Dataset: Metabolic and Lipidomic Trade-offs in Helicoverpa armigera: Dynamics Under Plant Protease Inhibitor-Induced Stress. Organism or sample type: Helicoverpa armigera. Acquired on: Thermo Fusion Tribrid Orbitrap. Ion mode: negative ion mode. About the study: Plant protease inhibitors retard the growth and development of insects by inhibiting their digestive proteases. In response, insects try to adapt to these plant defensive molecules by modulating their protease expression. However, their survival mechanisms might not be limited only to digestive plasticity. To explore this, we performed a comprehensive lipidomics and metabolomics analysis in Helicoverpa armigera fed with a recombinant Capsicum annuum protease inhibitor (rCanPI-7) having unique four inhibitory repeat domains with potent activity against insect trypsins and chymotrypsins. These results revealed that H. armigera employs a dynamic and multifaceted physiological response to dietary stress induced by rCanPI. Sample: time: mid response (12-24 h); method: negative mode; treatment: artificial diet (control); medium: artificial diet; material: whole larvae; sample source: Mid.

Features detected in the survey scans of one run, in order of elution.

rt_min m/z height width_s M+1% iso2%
4.93 837.4033 3.1e4 14 48 -
4.93 856.5356 2.7e4 30 - -
4.93 543.1781 2.3e4 20 - -
4.93 701.3820 9.9e3 14 - -
4.96 927.6579 4.9e4 16 70 23
4.96 407.2030 4.0e4 25 23 -
4.96 1141.7130 3.0e4 12 54 -
4.96 813.4107 2.2e4 20 - -
4.96 739.4551 1.8e4 16 49 -
4.96 754.3399 1.5e4 14 - -
4.96 714.4053 1.3e4 18 - -
4.96 489.2781 1.3e4 20 - -
4.96 737.3465 1.2e4 14 59 -
4.96 1121.5814 1.2e4 7 87 -
4.96 370.8867 1.1e4 80 - -
4.96 784.4288 9.9e3 14 - -
4.96 697.2930 9.5e3 7 - -
4.99 471.2426 7.2e4 20 23 -
4.99 607.4591 6.2e4 89 40 -
4.99 949.6057 3.1e4 14 77 26
4.99 701.4643 2.7e4 21 - -
4.99 725.4396 2.4e4 20 44 -
4.99 779.4514 2.3e4 16 46 -
4.99 559.3430 2.0e4 14 - -
4.99 326.9035 1.6e4 156 - -
4.99 735.3486 1.1e4 16 - -
4.99 761.3835 1.1e4 16 - -
4.99 484.9551 1.1e4 11 - -
4.99 655.4549 1.0e4 12 - -
4.99 339.2332 1.0e4 12 - -
4.99 384.8624 1.0e4 114 - -
5.02 671.2686 7.9e4 12 42 32
5.02 698.2882 7.0e4 12 36 -
5.02 328.1352 4.9e4 21 12 -
5.02 353.1303 2.9e4 18 - -
5.02 653.4280 2.7e4 16 35 -
5.02 795.4368 2.6e4 12 48 -
5.02 763.2041 2.6e4 14 35 -
5.02 553.2708 2.6e4 23 45 -
5.02 328.1268 2.5e4 14 24 -
5.02 540.3523 2.3e4 16 - -
5.02 591.3184 2.3e4 16 41 -
5.02 775.3063 1.9e4 11 - -
5.02 676.3276 1.6e4 11 - -
5.02 479.3107 1.6e4 16 - -
5.02 299.2231 1.5e4 16 - -
5.02 883.6314 1.4e4 12 75 -
5.02 604.3445 1.3e4 18 - -
5.02 346.1010 1.2e4 12 - -
5.02 414.1355 1.2e4 16 - -
5.02 461.3125 1.1e4 12 - -
5.02 793.2804 1.0e4 14 - -
5.02 744.3148 1.0e4 20 - -
5.02 311.2018 1.0e4 64 - -
5.02 963.4263 1.0e4 11 - -
5.02 788.5101 9.9e3 34 - -
5.02 547.2983 9.9e3 14 - -
5.05 372.1248 8.4e4 21 12 -
5.05 538.3338 4.3e4 14 40 -
5.05 361.1635 4.2e4 21 24 -
5.05 283.2644 3.3e4 21 24 -
5.05 343.1220 2.9e4 20 - -
5.05 325.1327 2.7e4 14 - -
5.05 466.3026 2.2e4 9 - -
5.05 227.2017 1.7e4 21 - -
5.05 608.3397 1.6e4 14 - -
5.05 395.1145 1.4e4 14 - -
5.05 563.2901 1.2e4 16 - -
5.05 329.2698 1.1e4 20 - -
5.05 429.1509 9.6e3 46 - -
5.08 594.3784 6.8e4 16 34 8
5.08 446.2892 2.5e4 12 - -
5.08 327.2907 2.0e4 20 - -
5.08 464.8786 1.8e4 131 - -
5.08 393.8939 1.6e4 192 - -
5.08 565.2461 1.2e4 12 - -
5.08 438.8742 9.9e3 103 - -
5.11 394.8910 3.9e4 203 - -
5.11 504.8647 3.3e4 99 - -
5.11 356.1298 2.8e4 27 - -
5.11 481.2999 1.8e4 9 - -
5.11 285.2437 1.8e4 20 - -
5.11 362.2647 1.3e4 14 - -
5.11 226.9660 1.2e4 137 - -
5.11 420.2507 1.1e4 353 - -
5.11 662.3658 1.0e4 14 - -
5.14 370.2964 5.5e4 12 29 -
5.14 360.2676 4.0e4 16 - -
5.14 481.2634 2.8e4 12 28 -
5.17 721.5389 1.6e4 20 54 -
5.17 366.3015 1.1e4 16 - -
5.17 349.2419 1.1e4 23 - -
5.20 621.4379 2.4e4 83 - -
5.20 820.2475 2.2e4 14 - -
5.20 830.2836 1.2e4 20 - -
5.20 375.2674 1.1e4 21 - -
5.23 636.3499 9.2e4 16 - -
5.23 548.2974 7.2e4 16 24 -
5.23 616.2848 4.5e4 18 28 -
5.23 772.3251 4.1e4 18 - -
5.23 640.3709 3.9e4 12 34 -
5.23 684.2725 3.8e4 14 - -
5.23 352.2857 2.9e4 12 - -
5.23 752.2600 2.2e4 18 43 -
5.23 737.3584 1.6e4 11 - -
5.23 888.2353 1.5e4 14 - -
5.23 909.3032 1.3e4 16 - -
5.26 704.3374 6.4e4 16 - -
5.26 691.3688 5.0e4 16 44 -
5.26 840.3124 3.1e4 18 - -
5.26 429.3012 2.0e4 20 - -
5.26 759.3557 1.8e4 11 - -
5.26 694.3088 1.1e4 14 - -
5.26 626.3212 1.1e4 16 - -
5.26 762.2959 9.9e3 18 - -
5.26 956.2225 9.8e3 18 - -
5.29 365.2310 3.6e4 23 26 -
5.31 474.1926 2.2e4 16 - -
5.31 428.1872 1.5e4 16 - -
5.31 542.1799 1.2e4 21 - -
5.31 501.2060 1.1e4 23 - -
5.31 494.2889 1.1e4 16 - -
5.34 412.1923 1.8e4 36 - -
5.37 539.3526 6.1e4 16 - -
5.37 602.3485 5.9e4 14 30 -
5.37 667.2653 3.4e4 14 34 -
5.37 653.3459 1.6e4 12 - -
5.37 433.2183 1.4e4 20 - -
5.37 502.8498 1.1e4 69 - -
5.37 638.8247 1.1e4 37 - -
5.37 265.9508 1.0e4 57 - -
5.37 629.3844 1.0e4 9 - -
5.37 507.3153 9.9e3 18 - -
5.40 603.4273 1.3e4 62 52 -
5.40 398.1403 1.3e4 14 - -
5.40 300.9022 1.2e4 108 - -
5.40 296.8903 1.2e4 80 - -
5.40 434.8624 1.0e4 69 - -
5.43 508.3410 4.3e4 18 27 -
5.43 436.8772 2.8e4 99 - -
5.43 469.9131 2.5e4 50 - -
5.43 708.8274 2.1e4 46 - -
5.43 333.9381 1.8e4 99 - -
5.43 594.8436 1.8e4 48 - -
5.43 568.8408 1.5e4 52 - -
5.43 432.8653 1.5e4 78 - -
5.43 415.3220 1.2e4 18 - -
5.46 506.3254 4.3e4 37 27 -
5.46 580.8660 2.6e4 52 - -
5.46 353.1426 2.5e4 23 - -
5.46 506.8615 1.1e4 62 - -
5.49 442.8941 9.5e4 89 9 -
5.49 510.8816 9.0e4 84 - -
5.49 409.2961 4.4e4 16 30 -
5.49 572.8522 3.1e4 85 - -
5.49 512.8784 2.8e4 85 - -
5.49 368.8896 2.5e4 99 - -
5.49 500.8530 2.1e4 45 - -
5.49 537.9008 1.8e4 84 - -
5.49 458.8690 1.7e4 76 - -
5.49 704.8158 1.3e4 52 - -
5.49 730.8161 1.2e4 43 - -
5.49 657.4012 1.1e4 12 - -
5.49 574.8489 1.0e4 96 - -
5.49 360.9742 9.6e3 41 - -
5.52 578.8693 8.3e4 84 - -
5.52 646.8569 5.2e4 61 - -
5.52 714.8444 4.2e4 52 13 34
5.52 598.8545 3.1e4 110 - -
5.52 401.9256 1.9e4 91 - -
5.52 605.8883 1.8e4 41 - -
5.52 850.8193 1.5e4 28 - -
5.52 634.8911 1.4e4 46 - -
5.52 600.8538 1.3e4 112 - -
5.52 689.3547 1.2e4 18 - -
5.52 570.8372 1.1e4 66 - -
5.52 364.8778 1.1e4 91 - -
5.52 496.9493 9.8e3 41 - -
5.55 463.2890 9.3e4 16 28 -
5.55 640.8399 2.2e4 105 - -
5.55 743.4381 1.8e4 12 67 -
5.55 636.8282 1.6e4 32 - -
5.55 531.2764 1.3e4 12 - -
5.55 706.8124 9.4e3 32 - -
5.58 429.1951 7.2e4 18 22 -
5.58 782.8318 2.7e4 36 - -
5.58 666.8421 2.5e4 32 - -
5.58 583.4948 1.9e4 11 - -
5.58 667.5328 1.6e4 23 56 -
5.58 445.1900 1.5e4 18 - -
5.58 690.7808 1.4e4 61 - -
5.58 311.2018 1.0e4 46 - -
5.58 736.8292 1.0e4 18 - -
5.58 428.9616 9.9e3 39 - -
5.58 678.1550 9.6e3 12 - -
5.58 844.8023 9.4e3 32 - -
5.61 650.8687 8.5e4 48 15 -
5.61 718.8562 6.5e4 34 15 -
5.61 604.8721 4.9e4 203 11 -
5.61 253.2174 3.8e4 16 - -
5.61 786.8435 3.7e4 30 - -
5.61 672.8596 3.5e4 46 - -
5.61 260.8738 3.4e4 215 - -
5.61 860.8480 2.2e4 32 - -
5.61 734.8298 1.9e4 27 - -
5.61 566.9033 1.8e4 172 - -
5.61 854.8311 1.7e4 28 - -
5.61 808.8346 1.6e4 25 - -
5.61 802.8170 1.3e4 21 - -
5.64 724.8730 9.2e4 28 13 6
5.64 740.8470 2.4e4 34 - -
5.64 594.8654 1.4e4 100 - -
5.64 662.8294 1.2e4 80 - -
5.64 490.1795 1.1e4 20 - -
5.67 792.8605 5.0e4 23 - -
5.67 500.2083 4.0e4 18 24 -
5.67 512.3596 3.4e4 18 - -
5.67 665.3168 3.2e4 14 37 -
5.67 282.8556 2.1e4 80 - -
5.67 568.1956 2.1e4 14 - -
5.67 780.8268 1.5e4 12 - -
5.67 502.3308 1.1e4 18 - -
5.67 353.3062 1.1e4 37 - -
5.70 587.2998 5.7e4 16 34 25
5.70 853.2964 3.2e4 16 47 -
5.70 528.2924 1.6e4 12 - -
5.70 928.8353 1.0e4 27 - -
5.70 668.8412 9.4e3 46 - -
5.73 649.3340 7.9e4 16 43 9
5.73 717.3217 4.9e4 14 40 -
5.73 785.3092 4.4e4 16 34 -
5.73 989.2715 1.6e4 14 - -
5.73 639.3052 1.4e4 7 - -
5.73 1057.2582 1.4e4 14 - -
5.73 711.3052 1.2e4 9 - -
5.73 847.2797 1.2e4 9 - -
5.73 593.3339 1.1e4 14 - -
5.76 455.2112 4.1e4 20 22 -
5.76 921.2837 2.1e4 16 48 -
5.76 438.2080 1.8e4 12 - -
5.76 571.3176 1.3e4 9 - -
5.79 454.2030 2.9e4 14 - -
5.82 236.1054 2.9e4 41 - -
5.82 412.2893 2.7e4 16 27 -
5.82 823.1332 1.3e4 21 - -
5.82 351.2542 1.2e4 27 - -
5.82 523.3645 1.2e4 20 - -
5.82 789.5266 1.2e4 29 - -
5.82 414.1272 1.2e4 20 - -
5.85 265.1480 9.0e4 16 15 -
5.85 609.5104 8.9e4 9 44 -
5.85 536.8845 7.9e4 166 - -
5.85 347.2204 7.7e4 18 19 -
5.85 457.1130 6.7e4 16 19 40
5.85 559.4735 6.5e4 13 44 -
5.85 609.4744 6.0e4 41 37 -
5.85 473.2828 5.9e4 43 - -
5.85 659.3941 5.8e4 21 23 -
5.85 485.2583 5.7e4 14 21 -
5.85 395.1530 5.6e4 29 - -
5.85 454.1136 4.3e4 16 - -
5.85 325.1844 4.2e4 18 17 -
5.85 543.3002 4.2e4 13 34 -
5.85 377.1640 4.1e4 21 - -
5.85 311.1688 4.0e4 16 - -
5.85 285.2436 4.0e4 16 22 -
5.85 455.1126 3.9e4 16 - -
5.85 322.9138 3.7e4 94 - -
5.85 418.8306 3.6e4 142 - -
5.85 451.1146 3.6e4 16 - -
5.85 362.9411 3.5e4 181 15 17
5.85 458.8888 3.2e4 59 - -
5.85 453.1128 2.9e4 16 - -
5.85 498.2616 2.8e4 21 - -
5.85 495.3154 2.8e4 13 - -
5.85 456.1140 2.8e4 16 - -
5.85 554.8056 2.7e4 137 - -
5.85 460.3047 2.5e4 20 - -
5.85 581.4557 2.3e4 13 - -
5.85 715.3707 2.2e4 16 52 -
5.85 587.4322 2.0e4 43 - -
5.85 498.9159 1.8e4 179 - -
5.85 857.5793 1.6e4 16 44 -
5.85 606.1362 1.6e4 25 - -
5.85 428.2939 1.6e4 11 - -
5.85 526.8666 1.5e4 80 - -
5.85 693.5484 1.4e4 18 - -
5.85 588.4357 1.3e4 53 - -
5.85 891.1206 1.2e4 23 - -
5.85 681.1410 1.1e4 21 - -
5.85 415.2080 1.1e4 18 - -
5.85 786.4935 1.1e4 32 - -
5.85 674.1237 1.0e4 20 65 -
5.85 921.3931 1.0e4 21 - -
5.85 331.1496 9.4e3 11 - -
5.88 310.9310 9.4e4 162 - -
5.88 468.8968 8.5e4 80 11 -
5.88 387.1145 7.5e4 25 12 -
5.88 398.1321 6.9e4 16 19 37
5.88 466.1666 6.2e4 14 26 -
5.88 400.9093 5.4e4 75 - -
5.88 695.5223 4.1e4 18 46 -
5.88 299.9191 3.9e4 13 - -
5.88 332.9219 3.2e4 34 - -
5.88 462.8792 2.9e4 169 - -
5.88 329.1526 2.7e4 16 - -
5.88 254.9265 2.7e4 96 - -
5.88 341.1090 2.4e4 21 - -
5.88 551.1830 2.3e4 21 - -
5.88 507.3153 2.3e4 11 - -
5.88 458.8794 2.2e4 41 - -
5.88 339.2002 2.2e4 37 - -
5.88 483.1953 2.0e4 34 - -
5.88 328.8611 1.9e4 78 - -
5.88 511.2739 1.9e4 20 - -
5.88 687.1581 1.8e4 39 - -
5.88 294.9536 1.8e4 109 - -
5.88 377.0858 1.6e4 30 - -
5.88 619.1707 1.6e4 23 - -
5.88 297.1530 1.5e4 16 - -
5.88 515.8969 1.4e4 146 - -
5.88 755.1459 1.4e4 13 - -
5.88 231.9317 1.3e4 16 - -
5.88 310.1741 1.2e4 53 - -
5.88 481.3538 1.2e4 18 - -
5.88 470.1612 1.2e4 14 - -
5.88 538.1488 1.2e4 20 - -
5.88 719.5640 1.1e4 11 - -
5.88 750.4753 1.1e4 18 58 -
5.88 393.1871 1.0e4 11 - -
5.91 390.9014 3.6e4 59 - -
5.91 486.8181 3.3e4 71 - -
5.91 396.8911 2.6e4 195 - -
5.91 526.8764 2.5e4 57 - -
5.91 390.8921 2.1e4 53 - -
5.91 627.4247 1.9e4 39 - -
5.91 328.9037 1.6e4 57 - -
5.91 534.1541 1.6e4 21 - -
5.91 545.3851 1.6e4 14 - -
5.91 405.2682 1.5e4 11 - -
5.91 427.1639 1.4e4 20 - -
5.91 749.1286 1.3e4 25 - -
5.91 1069.5763 1.2e4 16 - -
5.91 594.8536 1.1e4 45 - -
5.91 567.3179 1.0e4 13 - -
5.94 485.0690 6.6e4 14 15 -
5.94 242.9436 6.3e4 162 - -
5.94 603.1143 4.7e4 13 33 -
5.94 557.1086 3.6e4 13 21 -
5.94 405.1613 3.4e4 27 23 -
5.94 535.3562 2.4e4 14 42 37
5.94 513.0639 2.4e4 14 - -
5.94 328.1686 1.7e4 23 - -
5.94 386.9397 1.4e4 61 - -
5.94 817.1161 1.1e4 30 - -
5.94 221.1546 1.1e4 45 - -
5.94 613.1537 1.0e4 30 - -
5.94 415.2856 9.4e3 11 - -
5.97 532.3023 4.1e4 14 30 -
5.97 691.3318 3.9e4 18 32 -
5.97 640.3344 3.2e4 16 38 -
5.97 600.2901 3.1e4 14 26 -
5.97 430.9284 2.0e4 187 - -
5.97 322.9045 2.0e4 59 - -
5.97 254.9170 1.9e4 52 - -
5.97 489.3046 1.9e4 11 - -
5.97 736.2650 1.7e4 14 - -
5.97 279.2404 1.4e4 18 - -
5.97 697.5386 1.3e4 23 - -
5.97 804.2526 1.2e4 14 - -
5.97 759.3192 1.2e4 13 - -
6.00 354.3014 5.3e4 13 21 -
6.00 309.1707 5.2e4 53 - -
6.00 350.8431 3.8e4 85 - -
6.00 668.2775 2.1e4 16 - -
6.00 447.1457 1.8e4 21 - -
6.00 474.2862 1.8e4 45 - -
6.00 264.9344 1.2e4 36 - -
6.00 398.8867 1.1e4 117 - -
6.03 361.1633 4.6e4 36 19 -
6.03 642.3963 4.3e4 20 49 -
6.03 385.9388 3.9e4 117 - -
6.03 701.5121 2.5e4 21 42 -
6.03 523.0894 1.3e4 119 - -
6.03 787.5372 1.0e4 9 - -
6.06 615.3905 2.0e4 16 - -
6.06 699.4958 1.2e4 20 49 -
6.09 919.4747 3.8e4 39 51 -
6.09 511.3465 1.3e4 14 - -
6.09 790.5264 9.9e3 36 - -
6.09 670.2934 9.4e3 12 - -
6.12 757.4537 7.3e4 11 43 12
6.12 747.4248 2.7e4 12 43 30
6.12 367.2641 1.3e4 20 - -
6.12 774.4440 1.1e4 9 - -
6.15 477.3045 4.9e4 28 33 -
6.15 490.3304 2.7e4 14 - -
6.15 711.4484 2.5e4 11 42 -
6.15 534.3180 1.6e4 14 - -
6.15 494.3255 1.5e4 16 - -
